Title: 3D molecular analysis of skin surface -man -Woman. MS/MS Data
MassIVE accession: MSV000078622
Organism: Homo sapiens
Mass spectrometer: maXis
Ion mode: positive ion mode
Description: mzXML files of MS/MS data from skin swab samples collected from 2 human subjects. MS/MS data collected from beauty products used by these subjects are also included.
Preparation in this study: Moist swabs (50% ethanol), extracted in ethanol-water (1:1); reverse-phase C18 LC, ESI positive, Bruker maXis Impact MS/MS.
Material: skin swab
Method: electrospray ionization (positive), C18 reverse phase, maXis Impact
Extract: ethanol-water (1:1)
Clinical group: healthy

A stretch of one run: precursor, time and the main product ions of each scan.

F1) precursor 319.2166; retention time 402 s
{"peak_mz": [151.104,171.055,205.124,257.143,299.097,301.210,302.220,307.146,310.175,317.205], "intensity": [57,53,65,57,81,53,62,71,81,100]}

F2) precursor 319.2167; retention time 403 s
{"peak_mz": [151.057,203.170,239.138,241.966,301.215,317.208], "intensity": [26,60,41,41,91,100]}

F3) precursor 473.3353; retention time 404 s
{"peak_mz": [163.113,188.077,261.053,321.668,324.401,327.138,382.247,393.197,413.453,445.261], "intensity": [80,80,80,81,75,84,98,100,83,86]}

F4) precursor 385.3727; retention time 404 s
{"peak_mz": [256.832,283.260,304.147,305.154,324.326,326.332,345.137,378.121,383.208,383.268], "intensity": [19,19,19,20,100,32,19,20,38,19]}

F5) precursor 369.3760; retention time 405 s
{"peak_mz": [109.096,129.988,302.156,324.324,325.327,327.200,328.196,345.210,346.216,367.143], "intensity": [28,22,24,100,35,37,39,33,25,22]}

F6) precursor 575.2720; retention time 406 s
{"peak_mz": [142.941,207.170,221.137,232.121,301.266,455.344,472.342,495.381,496.384,546.817], "intensity": [84,71,81,77,94,78,93,100,72,74]}

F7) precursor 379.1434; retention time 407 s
{"peak_mz": [91.059,164.152,167.095,183.028,191.025,205.195,229.167,251.873,365.716,373.722], "intensity": [61,82,62,65,64,79,76,100,68,77]}

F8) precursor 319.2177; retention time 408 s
{"peak_mz": [114.049,123.038,163.946,171.141,175.108,194.127,222.148,279.126,285.308,317.168], "intensity": [72,72,74,100,84,79,88,84,74,75]}

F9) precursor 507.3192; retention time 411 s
{"peak_mz": [76.088,169.096,207.055,227.126,309.279,418.242,421.220,501.819,502.333,504.415], "intensity": [53,55,53,87,100,54,51,64,55,73]}

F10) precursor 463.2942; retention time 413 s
{"peak_mz": [111.046,133.107,144.079,177.116,254.141,265.208,316.229,424.123,457.795,461.274], "intensity": [65,60,69,68,62,69,74,63,100,74]}

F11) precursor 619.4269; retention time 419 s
{"peak_mz": [137.130,227.126,285.140,285.187,397.320,446.736,522.200,571.604,603.403,617.409], "intensity": [63,76,64,81,67,79,64,66,73,100]}

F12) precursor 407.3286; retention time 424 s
{"peak_mz": [133.086,177.111,219.978,239.148,258.096,326.184,341.268,363.303,381.131,407.334], "intensity": [16,8,7,23,8,8,9,9,8,100]}

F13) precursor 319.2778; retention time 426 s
{"peak_mz": [89.057,123.124,133.086,151.095,153.124,169.190,201.153,208.105,314.271,317.212], "intensity": [39,48,75,100,50,37,38,43,40,44]}

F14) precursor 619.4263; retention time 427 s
{"peak_mz": [125.102,171.117,204.196,325.200,430.274,444.257,448.222,476.082,616.004,617.411], "intensity": [70,82,77,100,71,71,67,69,85,74]}

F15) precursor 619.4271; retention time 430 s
{"peak_mz": [119.064,263.228,320.096,322.276,375.248,388.836,447.279,549.772,552.650,617.382], "intensity": [62,58,56,61,60,82,56,75,60,100]}

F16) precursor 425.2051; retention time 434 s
{"peak_mz": [144.099,175.079,221.069,288.930,329.955,364.165,386.185,397.708,422.285,423.310], "intensity": [71,68,71,73,73,78,100,73,75,65]}

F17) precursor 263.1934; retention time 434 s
{"peak_mz": [126.005,133.100,147.118,177.107,188.120,235.056,245.221,247.139,261.114,261.175], "intensity": [18,22,24,14,17,7,21,17,100,19]}

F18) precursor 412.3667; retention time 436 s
{"peak_mz": [129.057,139.861,140.085,161.104,213.160,297.179,311.295,343.239,395.384,410.394], "intensity": [39,43,40,40,39,41,100,42,71,40]}

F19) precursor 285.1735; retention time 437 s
{"peak_mz": [125.095,191.050,242.136,242.223,252.063,258.224,265.218,265.244,283.117,285.177], "intensity": [19,19,21,15,5,16,8,14,18,100]}

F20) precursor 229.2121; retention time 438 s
{"peak_mz": [104.080,105.071,135.121,145.935,148.929,163.113,163.884,167.203,186.124,210.163], "intensity": [92,88,90,76,88,82,100,82,90,78]}

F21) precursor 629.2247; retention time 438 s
{"peak_mz": [107.972,128.956,137.060,213.125,347.233,351.078,404.713,423.296,540.259,627.391], "intensity": [77,67,73,70,70,69,95,72,91,100]}

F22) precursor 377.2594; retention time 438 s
{"peak_mz": [121.081,133.113,159.117,194.784,195.121,264.201,307.219,339.187,375.247,377.264], "intensity": [17,16,16,18,20,17,17,17,33,100]}

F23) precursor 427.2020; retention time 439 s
{"peak_mz": [142.938,151.882,271.222,304.945,311.302,365.313,368.294,385.882,394.267,425.297], "intensity": [84,48,52,62,100,53,64,55,67,76]}

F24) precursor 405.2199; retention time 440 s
{"peak_mz": [249.853,271.251,325.271,326.269,327.278,367.198,373.222,403.233,403.286,403.356], "intensity": [18,19,100,75,19,34,18,20,28,21]}

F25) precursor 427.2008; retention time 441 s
{"peak_mz": [285.234,299.706,311.292,347.233,359.223,384.191,386.148,402.318,418.759,424.772], "intensity": [95,80,93,82,75,96,75,100,80,98]}

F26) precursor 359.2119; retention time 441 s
{"peak_mz": [109.098,150.962,163.076,166.949,204.811,266.250,317.210,357.086,357.146,357.248], "intensity": [49,55,100,51,41,46,44,45,48,51]}

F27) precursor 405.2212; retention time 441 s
{"peak_mz": [89.951,257.195,284.207,295.955,325.272,327.282,362.788,371.291,371.325,403.279], "intensity": [34,37,37,34,100,42,36,36,35,72]}

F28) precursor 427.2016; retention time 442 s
{"peak_mz": [142.941,282.288,326.062,336.181,348.257,385.188,398.713,409.375,424.258,425.195], "intensity": [100,65,58,58,66,61,82,78,61,64]}

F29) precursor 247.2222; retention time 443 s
{"peak_mz": [94.942,101.123,112.085,135.052,135.123,138.103,182.819,229.216,230.216,247.222], "intensity": [23,22,22,19,17,14,15,100,20,33]}

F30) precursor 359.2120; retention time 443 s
{"peak_mz": [127.109,163.075,169.082,203.835,211.223,245.904,251.230,304.271,357.245,357.289], "intensity": [50,36,35,45,50,59,37,49,100,38]}

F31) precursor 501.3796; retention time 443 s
{"peak_mz": [105.006,153.050,214.172,273.005,273.181,274.184,383.166,421.214,499.359,499.374], "intensity": [9,9,10,10,100,16,12,10,14,12]}

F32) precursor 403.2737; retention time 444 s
{"peak_mz": [170.088,224.978,229.207,257.183,266.198,267.208,275.196,325.275,401.314,401.664], "intensity": [56,60,57,67,53,56,54,100,81,60]}

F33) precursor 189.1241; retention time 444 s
{"peak_mz": [115.086,115.129,118.073,121.965,123.104,131.080,146.040,146.067,157.090,189.124], "intensity": [5,7,20,19,16,10,6,19,18,100]}

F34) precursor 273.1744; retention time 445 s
{"peak_mz": [84.921,150.141,211.214,230.217,248.227,257.253,270.043,271.205], "intensity": [100,55,56,48,49,58,70,48]}

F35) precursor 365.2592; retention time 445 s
{"peak_mz": [78.098,105.030,186.880,227.129,243.097,249.145,305.175,320.102,337.171,350.307], "intensity": [84,98,82,94,96,94,100,96,88,88]}

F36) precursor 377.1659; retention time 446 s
{"peak_mz": [151.988,195.121,243.110,255.131,267.218,280.691,281.161,373.434,375.243,377.163], "intensity": [41,76,35,45,35,50,36,34,35,100]}

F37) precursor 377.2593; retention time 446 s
{"peak_mz": [125.133,133.088,135.059,205.075,227.057,228.075,255.226,314.829,339.132,374.749], "intensity": [85,94,87,100,77,79,85,79,79,96]}

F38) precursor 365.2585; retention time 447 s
{"peak_mz": [152.044,205.192,221.078,265.020,278.132,304.091,318.182,327.134,328.698,363.248], "intensity": [100,77,67,80,92,79,72,70,74,77]}

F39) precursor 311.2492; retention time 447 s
{"peak_mz": [105.073,107.086,115.077,170.166,173.222,189.167,246.795,276.760,294.283,309.134], "intensity": [83,100,94,98,98,85,81,88,83,83]}

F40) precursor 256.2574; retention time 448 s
{"peak_mz": [156.158,189.134,192.003,199.159,217.244,219.173,237.105,237.185,237.218,243.178], "intensity": [100,79,74,74,70,74,74,74,83,81]}

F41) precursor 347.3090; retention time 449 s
{"peak_mz": [97.099,118.957,135.082,151.093,183.061,206.066,253.246,324.210,327.307,345.233], "intensity": [70,63,60,68,100,58,50,100,50,52]}

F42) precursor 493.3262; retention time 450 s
{"peak_mz": [148.126,210.114,254.146,308.225,370.225,395.730,413.318,414.331,460.301,490.299], "intensity": [29,28,28,47,32,31,100,32,37,44]}

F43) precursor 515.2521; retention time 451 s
{"peak_mz": [142.942,188.104,283.090,415.283,424.287,482.812,490.291,512.807,513.199,513.321], "intensity": [77,67,72,73,75,71,100,77,65,95]}

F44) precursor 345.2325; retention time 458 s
{"peak_mz": [120.888,163.080,164.078,238.225,273.185,277.180,284.935,299.199,313.273,343.220], "intensity": [100,60,65,67,75,81,65,87,64,52]}

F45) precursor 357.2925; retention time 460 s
{"peak_mz": [91.061,109.102,179.171,247.240,265.254,266.255,287.200,339.287,340.298,355.277], "intensity": [25,23,23,82,100,33,38,66,43,35]}

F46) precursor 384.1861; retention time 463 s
{"peak_mz": [78.944,81.974,245.134,272.068,319.174,321.150,380.269,381.737,382.196,382.305], "intensity": [37,38,35,100,40,38,36,37,35,53]}

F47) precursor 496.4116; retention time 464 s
{"peak_mz": [160.208,177.109,245.137,283.175,292.963,384.192,386.852,479.393,480.399,481.358], "intensity": [19,16,24,24,18,17,18,100,38,25]}

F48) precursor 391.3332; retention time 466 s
{"peak_mz": [133.088,177.121,195.128,196.127,229.855,251.116,277.220,285.276,286.300,391.338], "intensity": [23,10,34,14,14,11,11,25,10,100]}

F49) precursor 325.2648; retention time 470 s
{"peak_mz": [105.075,146.149,178.849,200.848,279.233,285.278,314.314,320.159,321.935,322.964], "intensity": [74,78,78,93,81,88,98,84,74,100]}

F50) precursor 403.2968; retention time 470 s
{"peak_mz": [149.024,171.137,172.134,231.142,319.188,335.266,337.284,358.309,401.301,401.415], "intensity": [19,100,23,26,23,24,24,23,28,23]}

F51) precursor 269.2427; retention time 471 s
{"peak_mz": [97.103,107.087,109.098,153.126,163.148,165.965,195.171,213.195,233.223,251.238], "intensity": [46,56,42,83,45,48,46,48,95,100]}

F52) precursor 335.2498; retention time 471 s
{"peak_mz": [119.085,156.873,214.986,221.120,223.235,238.145,259.169,293.236,333.159,333.253], "intensity": [52,67,100,73,44,56,76,73,49,59]}

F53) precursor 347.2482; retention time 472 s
{"peak_mz": [95.087,242.232,270.858,301.742,314.222,327.278,332.912,344.949,345.244,345.711], "intensity": [69,51,44,51,58,42,41,31,100,62]}

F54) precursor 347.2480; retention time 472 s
{"peak_mz": [218.090,218.758,235.135,245.917,285.056,288.311,307.206,327.300,332.306,338.872], "intensity": [67,82,89,57,77,77,77,62,59,100]}

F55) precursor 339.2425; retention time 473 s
{"peak_mz": [116.070,135.153,177.092,242.942,254.248,286.236,315.836,337.104,337.211,337.262], "intensity": [13,13,17,17,14,14,14,100,19,21]}

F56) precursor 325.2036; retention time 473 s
{"peak_mz": [109.097,150.038,169.121,189.178,279.229,280.241,285.278,304.129,323.254,325.205], "intensity": [43,45,39,53,100,43,40,41,53,70]}

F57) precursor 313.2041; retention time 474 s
{"peak_mz": [127.145,135.121,137.134,149.060,209.122,239.246,267.221,311.208,311.258,313.205], "intensity": [19,23,19,18,25,21,20,27,48,100]}

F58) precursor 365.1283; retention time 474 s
{"peak_mz": [112.994,126.961,133.893,225.142,235.230,292.214,355.211,363.231,363.269,363.299], "intensity": [77,64,74,100,77,56,56,62,64,89]}

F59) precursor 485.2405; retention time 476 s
{"peak_mz": [144.945,227.126,236.829,305.282,313.271,351.216,363.288,424.369,483.344,483.382], "intensity": [95,78,78,80,76,78,87,89,78,100]}

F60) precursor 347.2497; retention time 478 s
{"peak_mz": [174.096,179.137,206.091,247.815,259.194,265.240,271.717,334.115,345.244,347.254], "intensity": [5,8,5,5,6,5,6,6,5,100]}

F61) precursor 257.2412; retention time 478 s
{"peak_mz": [89.059,96.085,131.995,134.144,137.134,163.129,173.162,197.024,197.925,219.217], "intensity": [64,84,69,78,78,53,69,76,64,100]}

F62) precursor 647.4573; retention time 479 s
{"peak_mz": [199.001,243.141,267.215,302.226,418.351,425.026,485.144,639.435,644.932,645.399], "intensity": [57,72,65,63,60,59,62,60,60,100]}

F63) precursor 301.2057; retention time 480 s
{"peak_mz": [95.085,125.148,137.865,153.123,157.164,201.189,257.245,258.250,259.250,301.208], "intensity": [14,14,14,14,14,15,27,91,14,100]}

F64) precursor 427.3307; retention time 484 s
{"peak_mz": [123.117,194.976,226.947,239.043,249.193,274.101,306.177,376.803,386.250,425.285], "intensity": [82,76,66,100,69,73,86,79,68,87]}

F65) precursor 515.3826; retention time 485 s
{"peak_mz": [210.108,254.147,300.216,316.328,326.255,465.167,496.388,507.843,508.460,513.372], "intensity": [78,100,75,76,76,90,78,78,78,79]}

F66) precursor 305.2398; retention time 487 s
{"peak_mz": [131.077,222.115,231.218,263.228,265.098,288.135,303.140], "intensity": [50,80,82,14,70,100,55]}

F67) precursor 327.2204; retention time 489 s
{"peak_mz": [109.039,140.981,165.163,203.179,253.255,265.247,266.263,309.750,325.196,325.270], "intensity": [61,80,62,61,74,64,100,68,65,61]}

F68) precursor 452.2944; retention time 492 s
{"peak_mz": [187.153,283.161,329.187,381.866,382.310,441.318,441.819,449.326,449.361,452.301], "intensity": [7,6,7,8,6,8,9,6,7,100]}

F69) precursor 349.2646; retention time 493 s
{"peak_mz": [119.090,149.087,291.273,312.228,317.707,326.170,347.219,347.293], "intensity": [20,75,91,89,77,80,100,91]}

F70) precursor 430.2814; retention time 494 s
{"peak_mz": [158.961,190.948,226.995,311.298,315.227,362.918,363.917,419.318,427.323,430.286], "intensity": [15,18,17,23,34,24,15,14,21,100]}

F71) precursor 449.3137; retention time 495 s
{"peak_mz": [187.152,225.124,299.200,368.791,383.212,385.319,387.224,433.869,447.313,447.371], "intensity": [53,63,65,59,59,57,59,56,100,61]}

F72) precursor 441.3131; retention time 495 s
{"peak_mz": [117.089,211.122,219.126,305.140,313.199,393.345,408.280,425.371,439.326,441.314], "intensity": [24,29,23,28,29,28,24,24,26,100]}

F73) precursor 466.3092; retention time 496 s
{"peak_mz": [230.024,247.233,249.183,394.338,449.340,451.189,463.096,463.396,464.210,464.373], "intensity": [87,77,79,100,79,98,98,100,79,100]}

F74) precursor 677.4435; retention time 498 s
{"peak_mz": [141.890,194.887,246.888,365.146,377.294,607.414,654.393,656.095,675.394,675.490], "intensity": [38,38,34,50,42,34,45,39,44,100]}

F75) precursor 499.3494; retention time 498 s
{"peak_mz": [187.062,226.951,283.274,290.889,336.159,362.924,440.327,456.345,466.322,497.422], "intensity": [58,100,41,65,43,46,48,88,50,44]}

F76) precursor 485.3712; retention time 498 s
{"peak_mz": [166.096,253.214,287.136,349.268,384.191,443.289,451.362,483.231,483.292,483.400], "intensity": [100,81,69,88,87,94,75,77,83,87]}

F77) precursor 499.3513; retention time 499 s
{"peak_mz": [226.080,226.957,238.225,244.010,263.160,385.232,397.169,462.428,482.397,497.339], "intensity": [51,97,56,55,51,48,52,52,69,100]}

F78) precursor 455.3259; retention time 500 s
{"peak_mz": [89.942,233.195,250.989,269.020,388.215,391.024,391.300,439.404,452.741,455.332], "intensity": [15,16,11,13,14,11,12,12,12,100]}

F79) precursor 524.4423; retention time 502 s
{"peak_mz": [79.114,85.059,177.112,221.141,265.143,452.699,483.256,507.429,508.424,508.482], "intensity": [11,15,15,22,9,10,11,100,17,12]}

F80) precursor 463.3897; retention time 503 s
{"peak_mz": [97.100,133.083,195.118,239.150,299.213,318.196,325.275,460.367,461.234,463.395], "intensity": [40,36,32,58,33,26,33,32,30,100]}

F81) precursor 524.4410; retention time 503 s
{"peak_mz": [184.892,211.061,211.206,249.117,320.878,385.163,388.875,489.411,507.424,509.421], "intensity": [22,22,24,18,29,20,18,20,100,19]}

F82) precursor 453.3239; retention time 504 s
{"peak_mz": [106.078,169.992,233.159,292.234,359.957,397.307,413.268,451.193,451.317,451.354], "intensity": [25,25,29,24,30,26,29,29,31,100]}

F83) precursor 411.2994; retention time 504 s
{"peak_mz": [133.097,183.026,191.176,284.089,341.239,366.836,371.244,396.403,409.214,409.330], "intensity": [69,58,56,55,47,52,52,48,52,100]}

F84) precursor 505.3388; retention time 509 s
{"peak_mz": [185.888,226.943,254.137,314.748,369.885,437.246,480.313,502.192,503.388,503.437], "intensity": [100,65,77,97,79,77,72,58,67,67]}

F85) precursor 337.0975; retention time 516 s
{"peak_mz": [109.104,195.124,275.272,291.239,301.100,305.958,321.313,335.167,335.213,335.281], "intensity": [100,96,58,85,63,75,79,77,62,63]}

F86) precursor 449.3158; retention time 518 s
{"peak_mz": [226.949,252.917,381.298,389.401,400.810,411.339,446.395,447.242,447.278,447.338], "intensity": [92,81,87,70,66,72,75,66,87,100]}

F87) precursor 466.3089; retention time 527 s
{"peak_mz": [153.118,199.122,386.836,403.356,445.760,455.329,455.736,455.831,458.899,464.333], "intensity": [71,81,92,71,73,80,83,100,90,86]}

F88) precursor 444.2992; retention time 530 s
{"peak_mz": [127.111,226.940,238.901,300.240,306.899,310.300,378.295,433.317,442.321,444.302], "intensity": [36,30,33,29,33,36,33,40,28,100]}

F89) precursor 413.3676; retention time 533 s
{"peak_mz": [93.068,143.087,219.170,276.882,395.367,396.285,396.348,397.312,411.326,411.355], "intensity": [42,33,35,43,100,43,38,35,49,45]}

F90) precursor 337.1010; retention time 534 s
{"peak_mz": [124.049,156.138,171.120,185.173,205.209,213.200,223.211,240.220,335.149,337.105], "intensity": [17,21,19,17,23,17,16,15,16,100]}

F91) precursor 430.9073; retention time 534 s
{"peak_mz": [139.045,212.750,226.952,227.970,294.937,295.099,311.297,362.926,364.967,428.747], "intensity": [24,24,100,20,22,19,44,45,19,28]}

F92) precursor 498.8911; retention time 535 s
{"peak_mz": [135.869,158.961,226.952,294.932,363.933,420.157,461.286,485.745,497.319,497.362], "intensity": [16,13,100,17,15,14,15,18,13,29]}

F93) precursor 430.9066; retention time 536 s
{"peak_mz": [158.968,184.886,226.950,227.952,311.349,312.295,365.149,428.224,428.314,429.304], "intensity": [17,17,100,17,19,16,18,22,18,20]}

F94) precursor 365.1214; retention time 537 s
{"peak_mz": [158.964,182.068,203.880,217.112,226.951,227.952,243.100,265.094,303.224,363.212], "intensity": [54,46,45,49,100,43,42,41,44,39]}

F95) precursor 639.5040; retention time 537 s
{"peak_mz": [200.881,211.096,264.136,269.245,284.273,289.807,506.169,608.398,637.443,637.454], "intensity": [44,80,42,44,47,46,54,48,100,65]}

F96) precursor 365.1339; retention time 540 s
{"peak_mz": [75.987,158.965,159.959,189.921,208.852,226.952,283.891,303.154,363.250,365.135], "intensity": [8,13,8,8,9,36,10,11,12,100]}

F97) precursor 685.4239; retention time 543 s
{"peak_mz": [226.951,277.167,362.935,391.993,672.189,682.454,683.122,683.511,683.767,685.432], "intensity": [18,18,19,24,20,20,20,24,19,100]}

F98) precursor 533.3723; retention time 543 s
{"peak_mz": [226.958,253.265,278.178,311.191,509.865,529.870,531.343,531.374,531.868,533.378], "intensity": [15,12,12,15,11,13,12,17,13,100]}

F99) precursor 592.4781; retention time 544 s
{"peak_mz": [167.108,239.086,278.179,365.130,367.904,381.115,412.898,525.429,531.891,590.715], "intensity": [84,100,92,92,88,82,88,90,80,82]}

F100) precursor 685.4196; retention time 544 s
{"peak_mz": [265.146,281.008,346.795,431.257,621.961,648.845,655.942,682.421,682.511,683.809], "intensity": [84,78,64,75,78,69,67,100,78,88]}

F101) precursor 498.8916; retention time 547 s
{"peak_mz": [158.968,226.952,227.954,228.960,294.942,362.927,379.310,388.862,496.827,497.355], "intensity": [36,100,20,16,16,30,19,16,18,18]}

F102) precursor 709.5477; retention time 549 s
{"peak_mz": [271.051,474.351,644.877,651.835,668.110,676.957,686.576,693.671,707.174,709.554], "intensity": [16,18,23,16,17,16,17,18,22,100]}

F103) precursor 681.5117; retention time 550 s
{"peak_mz": [187.101,243.945,283.271,296.273,427.248,452.386,611.423,678.950,679.138,679.362], "intensity": [61,100,75,56,61,59,61,56,60,77]}

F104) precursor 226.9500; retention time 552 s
{"peak_mz": [90.975,116.098,118.968,142.994,143.962,158.965,159.966,201.962,225.095,226.950], "intensity": [15,20,16,16,17,100,17,19,17,37]}

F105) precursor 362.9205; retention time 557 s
{"peak_mz": [115.032,131.878,158.967,224.942,226.951,250.898,275.979,279.794,303.106,361.306], "intensity": [34,39,61,30,100,25,28,37,36,29]}

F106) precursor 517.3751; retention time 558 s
{"peak_mz": [121.061,181.079,227.958,233.114,379.058,433.935,447.346,511.179,514.848,515.371], "intensity": [49,58,44,100,52,46,51,48,48,58]}

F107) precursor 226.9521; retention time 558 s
{"peak_mz": [90.979,143.958,158.963,159.024,161.966,187.084,210.134,225.110], "intensity": [27,27,100,5,25,22,25,33]}

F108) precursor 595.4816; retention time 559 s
{"peak_mz": [135.116,320.868,338.173,543.864,563.869,564.400,571.362,593.424,593.650,595.487], "intensity": [24,28,24,22,21,28,20,38,22,100]}

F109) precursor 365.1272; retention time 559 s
{"peak_mz": [122.002,158.964,159.964,182.090,226.955,243.936,258.154,294.939,296.736,306.156], "intensity": [33,58,32,32,100,41,35,38,37,35]}

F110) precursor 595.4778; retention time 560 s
{"peak_mz": [158.966,226.963,249.176,312.312,356.243,564.895,572.308,577.380,593.474,593.513], "intensity": [79,99,64,71,67,76,71,100,72,77]}

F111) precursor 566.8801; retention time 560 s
{"peak_mz": [294.884,294.941,362.925,363.928,430.911,471.714,499.403,564.394,564.439,564.895], "intensity": [26,44,100,25,53,25,25,58,57,44]}

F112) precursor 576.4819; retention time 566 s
{"peak_mz": [164.922,210.922,226.952,306.909,337.092,552.036,559.214,573.393,574.401,574.458], "intensity": [100,72,48,44,53,58,48,49,49,45]}

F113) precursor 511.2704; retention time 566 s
{"peak_mz": [142.938,143.042,213.128,229.077,317.160,409.149,442.070,469.366,508.779,509.313], "intensity": [100,33,39,24,27,24,26,28,28,40]}

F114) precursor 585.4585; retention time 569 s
{"peak_mz": [302.863,321.253,365.134,378.892,380.905,423.042,514.871,555.085,583.453,585.467], "intensity": [15,14,14,12,14,13,13,16,18,100]}

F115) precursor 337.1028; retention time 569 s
{"peak_mz": [151.140,189.050,200.949,207.204,321.308,335.135,335.178,337.104], "intensity": [6,6,7,9,9,6,6,100]}

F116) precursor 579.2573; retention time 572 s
{"peak_mz": [164.919,166.921,227.201,296.311,362.923,511.259,545.880,555.351,576.036,577.500], "intensity": [100,20,17,20,22,17,20,18,20,37]}

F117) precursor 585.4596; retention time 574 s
{"peak_mz": [226.945,243.944,307.144,310.927,515.302,556.391,574.852,582.488,583.459,585.467], "intensity": [19,12,11,11,11,12,11,12,18,100]}

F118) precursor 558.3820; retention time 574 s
{"peak_mz": [175.136,292.192,446.322,514.828,532.274,555.383,555.889,555.922,556.392,558.385], "intensity": [18,16,22,19,17,22,18,24,19,100]}
